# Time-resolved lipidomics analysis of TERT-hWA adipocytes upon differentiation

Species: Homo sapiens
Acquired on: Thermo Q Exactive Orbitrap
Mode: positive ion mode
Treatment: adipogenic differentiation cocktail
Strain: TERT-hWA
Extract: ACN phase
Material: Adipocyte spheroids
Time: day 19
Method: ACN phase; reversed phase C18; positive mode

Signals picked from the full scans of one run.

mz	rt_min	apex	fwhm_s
352.234	30.96	6.4e4	56
267.269	30.96	6.2e4	45
332.897	30.96	6.1e4	53
538.801	30.96	5.5e4	58
585.477	30.96	5.5e4	19
601.472	30.96	5.5e4	24
349.061	31.01	1.7e5	785
553.199	31.01	8.1e4	1148
283.176	31.01	7.2e4	557
468.816	31.01	6.7e4	326
357.204	31.01	6.2e4	119
524.396	31.01	5.3e4	21
330.264	31.01	5.1e4	16
534.864	31.05	1.4e5	400
302.197	31.05	1.2e5	1323
555.177	31.05	6.9e4	228
538.146	31.10	6.4e4	329
297.131	31.14	1.2e5	570
377.327	31.14	8.8e4	833
441.211	31.14	6.3e4	233
380.229	31.14	6.2e4	135
688.521	31.14	5.5e4	24
298.246	31.18	6.0e4	164
832.242	31.18	5.9e4	85
371.101	31.18	5.6e4	127
263.163	31.18	4.9e4	40
327.142	31.23	1.8e5	647
384.208	31.23	1.4e5	1087
616.816	31.23	9.2e4	236
306.243	31.23	6.3e4	35
297.206	31.23	5.4e4	29
374.064	31.23	5.3e4	35
268.199	31.23	4.6e4	24
306.944	31.27	1.4e5	355
588.553	31.27	6.2e4	74
456.230	31.27	5.7e4	50
273.139	31.27	5.1e4	27
388.860	31.27	4.8e4	21
415.273	31.32	1.8e5	1154
702.537	31.32	6.9e4	698
646.461	31.32	5.5e4	16
341.094	31.36	7.2e4	368
371.885	31.36	5.4e4	53
493.895	31.41	6.8e4	27
303.985	31.41	6.8e4	135
416.374	31.41	5.9e4	61
339.178	31.41	5.6e4	77
315.150	31.45	8.6e4	698
462.147	31.45	7.7e4	40
425.907	31.45	7.2e4	339
269.075	31.45	5.3e4	32
442.215	31.45	4.4e4	16
295.116	31.49	1.2e5	573
777.813	31.49	6.7e4	98
301.988	31.49	6.1e4	64
300.181	31.49	5.8e4	74
964.786	31.49	5.7e4	29
336.238	31.49	4.8e4	35
267.121	31.54	1.9e5	932
281.174	31.54	1.8e5	1007
437.876	31.54	1.7e5	1023
369.888	31.54	1.6e5	934
353.158	31.54	8.5e4	690
326.254	31.54	7.3e4	186
774.275	31.54	6.3e4	159
316.212	31.54	5.4e4	80
602.851	31.58	1.1e5	244
407.280	31.58	6.8e4	127
480.841	31.63	1.4e5	278
513.420	31.63	9.4e4	727
351.178	31.63	6.9e4	156
355.173	31.63	6.4e4	164
290.953	31.63	5.9e4	69
279.194	31.63	5.6e4	35
280.176	31.63	5.3e4	16
389.112	31.63	5.2e4	27
391.311	31.63	5.0e4	58
341.158	31.67	1.7e5	708
281.248	31.67	1.3e5	887
397.184	31.67	1.0e5	708
265.105	31.67	6.9e4	669
304.212	31.67	5.5e4	11
601.472	31.67	5.4e4	45
427.246	31.67	5.1e4	21
629.866	31.67	4.5e4	21
567.322	31.72	1.4e5	839
305.246	31.72	7.2e4	90
256.176	31.76	9.5e4	879
563.371	31.76	6.1e4	40
274.171	31.76	5.8e4	50
305.172	31.76	5.2e4	27
688.522	31.76	4.9e4	19
283.226	31.80	7.9e4	1052
336.238	31.80	5.7e4	19
286.908	31.85	1.2e5	231
286.202	31.85	6.1e4	53
313.162	31.89	1.8e5	905
308.941	31.89	1.2e5	400
288.217	31.89	6.1e4	77
346.032	31.89	5.7e4	29
284.331	31.89	5.5e4	24
659.514	31.89	5.3e4	45
325.163	31.94	1.4e5	613
323.147	31.94	1.3e5	764
352.234	31.94	6.2e4	53
560.522	31.94	6.0e4	88
289.178	31.94	6.0e4	247
378.321	31.94	4.5e4	13
281.165	31.98	1.3e5	597
562.521	31.98	6.6e4	34
478.927	31.98	6.1e4	164
265.217	32.02	1.9e5	820
439.383	32.02	1.6e5	940
293.173	32.02	1.3e5	788
644.496	32.02	1.1e5	921
628.500	32.02	1.1e5	573
343.173	32.02	1.0e5	637
462.147	32.02	8.1e4	56
253.105	32.02	7.4e4	653
353.230	32.02	5.5e4	24
287.148	32.02	5.0e4	53
546.832	32.07	1.8e5	265
429.262	32.07	1.3e5	934
391.108	32.07	1.3e5	964
337.235	32.07	9.7e4	980
268.176	32.07	8.5e4	1156
353.194	32.07	6.9e4	207
267.269	32.07	5.9e4	13
402.358	32.07	5.4e4	13
269.175	32.11	1.2e5	538
381.189	32.11	9.9e4	751
310.200	32.11	6.8e4	69
332.897	32.11	5.0e4	53
391.311	32.11	4.9e4	24
372.066	32.11	4.9e4	21
584.474	32.16	1.7e5	948
420.969	32.16	1.2e5	204
541.451	32.16	7.5e4	804
538.146	32.16	5.6e4	16
507.860	32.16	5.5e4	32
563.823	32.16	5.2e4	72
412.854	32.20	1.7e5	1042
267.158	32.20	1.4e5	919
339.142	32.20	1.4e5	751
344.228	32.20	1.2e5	1162
309.131	32.20	1.1e5	722
305.172	32.20	5.4e4	34
416.374	32.20	5.1e4	19
327.179	32.25	1.0e5	788
295.190	32.25	6.9e4	504
387.136	32.25	6.0e4	154
374.327	32.25	6.0e4	40
291.157	32.25	5.7e4	37
400.885	32.25	5.3e4	42
299.147	32.29	1.7e5	703
488.956	32.29	1.1e5	156
385.236	32.29	9.6e4	961
628.194	32.29	6.5e4	64
427.246	32.29	5.8e4	29
260.186	32.33	1.6e5	732
369.189	32.33	1.3e5	714
272.259	32.33	6.4e4	156
410.940	32.33	6.0e4	21
568.325	32.33	5.4e4	16
573.851	32.38	1.3e5	207
295.152	32.38	1.3e5	836
325.200	32.38	9.7e4	788
750.794	32.38	9.5e4	239
818.781	32.38	7.9e4	122
284.222	32.38	5.4e4	13
285.131	32.42	1.7e5	679
388.255	32.42	8.1e4	512
400.298	32.42	7.3e4	16
752.792	32.42	6.0e4	42
505.864	32.47	1.4e5	315
352.983	32.47	9.9e4	600
341.195	32.47	8.2e4	761
262.051	32.51	1.8e5	339
253.142	32.51	1.2e5	799
641.838	32.51	9.6e4	231
709.826	32.51	8.7e4	194
738.826	32.51	6.8e4	98
456.230	32.51	6.4e4	29
886.768	32.51	6.0e4	50
369.298	32.51	5.8e4	90
651.867	32.55	1.9e5	56
269.210	32.55	1.8e5	1111
626.845	32.55	1.7e5	127
261.110	32.55	1.4e5	1175
311.256	32.55	1.3e5	1213
355.282	32.55	9.7e4	286
317.136	32.55	9.0e4	956
269.075	32.55	7.6e4	37
680.867	32.60	1.9e5	16
901.813	32.60	1.9e5	11
964.785	32.60	1.8e5	11
277.911	32.60	1.7e5	16
629.863	32.60	1.7e5	16
663.856	32.60	1.6e5	11
413.885	32.60	1.5e5	13
